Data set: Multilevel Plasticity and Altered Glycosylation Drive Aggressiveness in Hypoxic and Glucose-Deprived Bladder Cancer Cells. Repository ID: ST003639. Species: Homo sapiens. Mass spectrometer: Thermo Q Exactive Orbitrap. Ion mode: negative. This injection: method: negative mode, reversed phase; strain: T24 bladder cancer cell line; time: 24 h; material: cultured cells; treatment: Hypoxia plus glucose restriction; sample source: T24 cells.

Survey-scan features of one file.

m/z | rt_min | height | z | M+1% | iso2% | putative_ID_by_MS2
162.8387 | 7.65 | 6.6e6 | - | - | - |
134.8646 | 7.65 | 2.4e6 | - | - | - |
168.8359 | 7.65 | 6.3e5 | - | - | - |
183.8481 | 7.67 | 9.0e5 | - | - | - |
158.9781 | 7.69 | 2.2e6 | - | - | - |
452.2799 | 7.76 | 1.5e6 | 1 | 24 | - | LPE 16:0, C21H44NO7P [M-H]-
162.8387 | 7.80 | 6.7e6 | 1 | 3 | - |
155.8736 | 7.80 | 1.4e6 | - | - | - |
283.2651 | 7.80 | 1.3e6 | 1 | 22 | - |
472.3659 | 7.80 | 1.2e6 | 1 | 30 | - |
540.3326 | 7.83 | 3.8e6 | 1 | 25 | 5 |
160.8417 | 7.85 | 7.8e6 | - | - | - |
478.2956 | 7.87 | 8.6e5 | 1 | 26 | - |
136.8624 | 7.87 | 7.6e5 | - | - | - |
239.0679 | 7.91 | 2.7e6 | 1 | 11 | - |
566.3485 | 7.96 | 1.4e6 | 1 | 28 | - | LPC 18:1, C26H52NO7P [M+HCOO]-
158.9781 | 8.00 | 2.0e6 | - | - | - |
388.1570 | 8.00 | 1.1e6 | 1 | 24 | - |
478.2955 | 8.09 | 3.9e6 | 1 | 25 | 4 | LPE 18:1, C23H46NO7P [M-H]-
158.9781 | 8.09 | 1.9e6 | - | - | - |
233.1551 | 8.11 | 1.0e6 | 1 | 14 | - |
436.2848 | 8.14 | 3.1e6 | 1 | 23 | - |
566.3483 | 8.18 | 3.4e6 | 1 | 32 | 6 | LPC 18:1, C26H52NO7P [M+HCOO]-
250.1455 | 8.25 | 2.6e6 | 1 | 14 | - |
524.3376 | 8.29 | 6.3e5 | 1 | 30 | - |
155.8736 | 8.31 | 1.7e6 | - | - | - |
157.8715 | 8.31 | 1.0e6 | - | - | - |
747.5690 | 8.31 | 8.1e5 | 1 | 44 | - |
188.8612 | 8.43 | 8.0e5 | - | - | - |
186.8640 | 8.49 | 1.2e6 | - | - | - |
228.9944 | 8.72 | 2.5e6 | - | - | - |
182.9884 | 8.74 | 1.3e7 | 1 | 3 | - |
130.9914 | 8.74 | 5.7e6 | - | - | - |
199.1703 | 8.76 | 1.2e6 | 1 | 14 | - |
165.0404 | 8.76 | 6.7e5 | - | - | - |
776.5479 | 8.79 | 1.1e6 | 1 | 45 | 18 |
804.5793 | 8.79 | 7.7e5 | 1 | 50 | - | PC 34:1, C42H82NO8P [M+HCOO]-
209.9491 | 8.88 | 6.7e5 | - | - | - |
250.1455 | 8.94 | 4.8e6 | 1 | 14 | - |
480.3111 | 9.08 | 1.5e6 | 1 | 26 | 4 |
146.0102 | 9.15 | 1.6e6 | - | - | - |
167.8363 | 9.24 | 9.4e5 | - | - | - |
132.8671 | 9.26 | 1.3e6 | - | - | - |
255.8229 | 9.29 | 6.3e5 | - | - | - |
169.8337 | 9.38 | 1.3e6 | - | - | - |
197.8079 | 9.47 | 2.3e6 | - | - | - |
146.0102 | 9.47 | 1.8e6 | - | - | - |
195.8109 | 9.47 | 1.8e6 | - | - | - |
199.8049 | 9.47 | 1.1e6 | 1 | 3 | 21 |
153.8680 | 9.47 | 6.2e5 | - | - | - |
464.3161 | 9.49 | 7.5e5 | 1 | 24 | - |
132.8671 | 9.51 | 1.4e6 | - | - | - |
136.8910 | 9.51 | 1.3e6 | - | - | - |
146.0102 | 9.63 | 1.9e6 | - | - | - |
144.9912 | 9.69 | 8.1e5 | - | - | - |
301.2182 | 9.72 | 5.6e6 | 1 | 21 | 2 |
132.8671 | 9.72 | 1.5e6 | - | - | - |
271.2287 | 9.94 | 2.0e6 | 1 | 17 | - | C16H31O3-
144.9912 | 9.94 | 9.6e5 | - | - | - |
146.0102 | 9.99 | 2.6e6 | - | - | - |
227.2019 | 9.99 | 1.0e6 | 1 | 16 | - |
327.2339 | 10.13 | 1.3e7 | 1 | 25 | 3 |
253.2179 | 10.19 | 3.1e6 | 1 | 18 | - |
146.0102 | 10.26 | 4.0e6 | - | - | - |
303.2339 | 10.31 | 1.2e7 | 1 | 21 | 3 |
136.8910 | 10.31 | 4.3e6 | - | - | - |
132.8671 | 10.31 | 1.5e6 | - | - | - |
698.2892 | 10.31 | 1.1e6 | 1 | 32 | - |
681.2989 | 10.31 | 1.0e6 | 1 | 36 | - |
161.9131 | 10.31 | 9.4e5 | - | - | - |
161.9131 | 10.37 | 1.0e6 | - | - | - |
329.2496 | 10.42 | 5.3e6 | 1 | 24 | 3 |
146.0102 | 10.42 | 5.0e6 | - | - | - |
136.8910 | 10.44 | 4.5e6 | - | - | - |
279.2337 | 10.44 | 2.8e6 | 1 | 18 | - |
135.8940 | 10.44 | 1.4e6 | - | - | - |
375.2764 | 10.44 | 1.0e6 | 1 | 25 | - |
132.8994 | 10.44 | 6.9e5 | - | - | - |
365.2474 | 10.44 | 6.7e5 | 1 | 21 | 33 |
172.0392 | 10.44 | 6.4e5 | 1 | 6 | 34 |
578.3500 | 10.66 | 2.8e6 | 1 | 31 | 5 |
161.9131 | 10.66 | 1.3e6 | - | - | - |
551.3310 | 10.66 | 8.7e5 | 1 | 30 | 36 |
305.2495 | 10.71 | 8.1e5 | 1 | 20 | - |
123.0304 | 10.75 | 6.0e5 | - | - | - |
132.8671 | 10.78 | 1.8e6 | - | - | - |
94.0036 | 10.78 | 1.0e6 | - | - | - |
139.0063 | 10.78 | 1.0e6 | - | - | - |
544.4349 | 10.78 | 9.3e5 | 1 | 32 | - |
135.9702 | 10.78 | 7.4e5 | - | - | - |
604.3658 | 10.82 | 2.9e6 | 1 | 34 | 7 |
577.3466 | 10.82 | 8.7e5 | - | - | - |
161.9131 | 10.84 | 1.6e6 | - | - | - |
296.9823 | 10.84 | 9.3e5 | - | - | - |
265.2646 | 10.84 | 7.4e5 | 1 | 13 | - |
265.1679 | 10.84 | 6.7e5 | - | - | - |
118.0038 | 10.86 | 2.2e6 | - | - | - |
265.1487 | 10.88 | 1.8e8 | 1 | 14 | 4 |
350.1266 | 10.88 | 1.6e6 | 1 | 12 | 5 |
297.1538 | 10.91 | 1.4e6 | 1 | 20 | 5 |
245.9848 | 10.93 | 3.1e6 | - | - | - |
134.8939 | 11.02 | 1.4e7 | - | - | - |
255.2336 | 11.02 | 6.6e6 | 1 | 17 | - |
136.8910 | 11.02 | 4.8e6 | - | - | - |
887.5192 | 11.02 | 2.9e6 | 1 | 49 | 40 |
161.9131 | 11.02 | 2.4e6 | - | - | - |
135.8940 | 11.02 | 1.6e6 | - | - | - |
914.5384 | 11.02 | 8.1e5 | 1 | 49 | 16 |
132.8994 | 11.02 | 7.0e5 | - | - | - |
146.0102 | 11.08 | 1.6e7 | - | - | - |
167.9313 | 11.15 | 6.1e5 | - | - | - |
112.9847 | 11.17 | 1.5e7 | - | - | - |
139.0063 | 11.17 | 1.8e6 | - | - | - |
82.9530 | 11.17 | 1.0e6 | - | - | - |
281.2494 | 11.19 | 1.0e7 | 1 | 20 | 2 |
130.9915 | 11.19 | 2.3e6 | - | - | - |
144.9912 | 11.24 | 3.5e6 | - | - | - |
146.0101 | 11.26 | 1.9e7 | - | - | - |
142.9233 | 11.30 | 9.5e5 | - | - | - |
126.9282 | 11.32 | 7.5e5 | - | - | - |
146.9653 | 11.37 | 9.1e6 | - | - | - |
126.9282 | 11.43 | 8.8e5 | - | - | - |
146.0101 | 11.54 | 3.4e7 | - | - | - |
144.9912 | 11.54 | 4.4e6 | 1 | 3 | - |
139.0063 | 11.56 | 3.7e6 | 1 | 3 | 4 |
126.9282 | 11.56 | 1.2e6 | - | - | - |
94.0036 | 11.59 | 3.9e6 | - | - | - |
109.0034 | 11.59 | 2.5e6 | 1 | 5 | 12 |
135.9703 | 11.59 | 2.2e6 | 1 | 2 | 5 |
105.9595 | 11.59 | 2.1e6 | - | - | - |
156.9629 | 11.59 | 1.8e6 | - | - | - |
185.0215 | 11.59 | 1.7e6 | 1 | 7 | 3 |
393.2791 | 11.59 | 1.5e6 | 1 | 23 | 31 |
137.0098 | 11.59 | 9.4e5 | 1 | 4 | - |
403.3078 | 11.59 | 7.0e5 | 1 | 20 | - |
248.9738 | 11.61 | 1.8e7 | 1 | 2 | - |
125.9280 | 11.61 | 1.1e7 | - | - | - |
109.9987 | 11.61 | 3.4e6 | 1 | 4 | - |
153.9916 | 11.61 | 2.3e6 | 1 | 5 | - |
99.9248 | 11.61 | 1.8e6 | - | - | - |
93.0084 | 11.61 | 1.3e6 | 1 | 5 | 12 |
109.9331 | 11.61 | 8.3e5 | - | - | - |
107.0241 | 11.61 | 6.3e5 | - | - | - |
118.0150 | 11.63 | 1.9e7 | 1 | 4 | - |
144.9912 | 11.63 | 4.2e6 | - | - | - |
162.0052 | 11.63 | 3.0e6 | 1 | 8 | - |
121.9988 | 11.63 | 2.3e6 | 1 | 5 | - |
185.9818 | 11.63 | 8.7e5 | - | - | - |
90.0087 | 11.63 | 6.7e5 | - | - | - |
146.0101 | 11.65 | 5.6e7 | 1 | 6 | 1 |
141.9231 | 11.65 | 1.7e7 | 1 | 1 | 3 |
118.0040 | 11.65 | 8.9e6 | 1 | 5 | - |
142.9233 | 11.65 | 1.9e6 | 1 | 8 | - |
149.9939 | 11.65 | 1.3e6 | 1 | 8 | - |
147.0072 | 11.65 | 9.6e5 | 1 | 5 | - |
169.0152 | 11.65 | 8.3e5 | 1 | 6 | - |
139.9286 | 11.65 | 7.8e5 | - | - | - |
170.0217 | 11.65 | 7.8e5 | - | - | - |
286.9769 | 11.65 | 7.8e5 | 1 | 7 | - |
178.8801 | 11.67 | 3.0e6 | - | - | - |
309.1751 | 11.67 | 2.6e6 | 1 | 14 | - |
157.9181 | 11.67 | 1.3e6 | - | - | - |
180.8786 | 11.67 | 1.2e6 | - | - | - |
227.0829 | 11.67 | 6.6e5 | 1 | 16 | - |
311.1697 | 11.72 | 5.8e6 | 1 | 18 | 5 | C17H27O3S-
134.8939 | 11.74 | 8.1e6 | - | - | - |
139.0064 | 11.80 | 2.5e6 | - | - | - |
218.9655 | 11.80 | 8.3e5 | - | - | - |
158.9750 | 11.85 | 2.2e6 | - | - | - |
134.8939 | 11.87 | 1.0e7 | - | - | - |
116.9277 | 11.87 | 6.8e6 | - | - | - |
265.1488 | 11.87 | 4.6e6 | 1 | 13 | 5 |
136.8910 | 11.87 | 3.6e6 | - | - | - |
353.2016 | 11.87 | 1.1e6 | 1 | 16 | 5 |
606.3819 | 11.91 | 6.9e5 | 1 | 32 | - |
325.1854 | 11.98 | 7.4e6 | 1 | 21 | 4 |
293.1803 | 11.98 | 4.5e6 | 1 | 14 | 4 |
182.9884 | 12.18 | 5.4e6 | - | - | - |
228.9944 | 12.18 | 1.0e6 | - | - | - |
144.9912 | 12.22 | 4.6e6 | - | - | - |
118.0039 | 12.22 | 2.1e6 | - | - | - |
139.0063 | 12.22 | 1.9e6 | - | - | - |
339.2009 | 12.29 | 4.8e6 | 1 | 20 | 4 |
146.0102 | 12.35 | 1.0e7 | - | - | - |
337.2067 | 12.35 | 1.1e6 | 1 | 21 | - |
283.2652 | 12.37 | 1.8e7 | 1 | 19 | 2 |
134.8939 | 12.37 | 1.0e7 | - | - | - |
199.0585 | 12.37 | 1.8e6 | 1 | 6 | - |
172.0392 | 12.37 | 7.5e5 | - | - | - |
79.9562 | 12.44 | 3.9e6 | - | - | - |
79.9563 | 12.48 | 5.2e6 | - | - | - |
309.2810 | 12.50 | 8.9e5 | 1 | 23 | - |
144.9912 | 12.57 | 4.7e6 | - | - | - |
135.9444 | 12.57 | 3.9e6 | - | - | - |
599.5027 | 12.59 | 6.5e5 | 1 | 37 | - |
144.9911 | 12.66 | 5.3e6 | - | - | - |
509.2901 | 12.66 | 6.5e5 | - | - | - |
178.8801 | 12.70 | 1.6e6 | - | - | - |
485.2842 | 12.70 | 9.7e5 | 1 | 33 | 6 |
201.8767 | 12.74 | 6.3e5 | - | - | - |
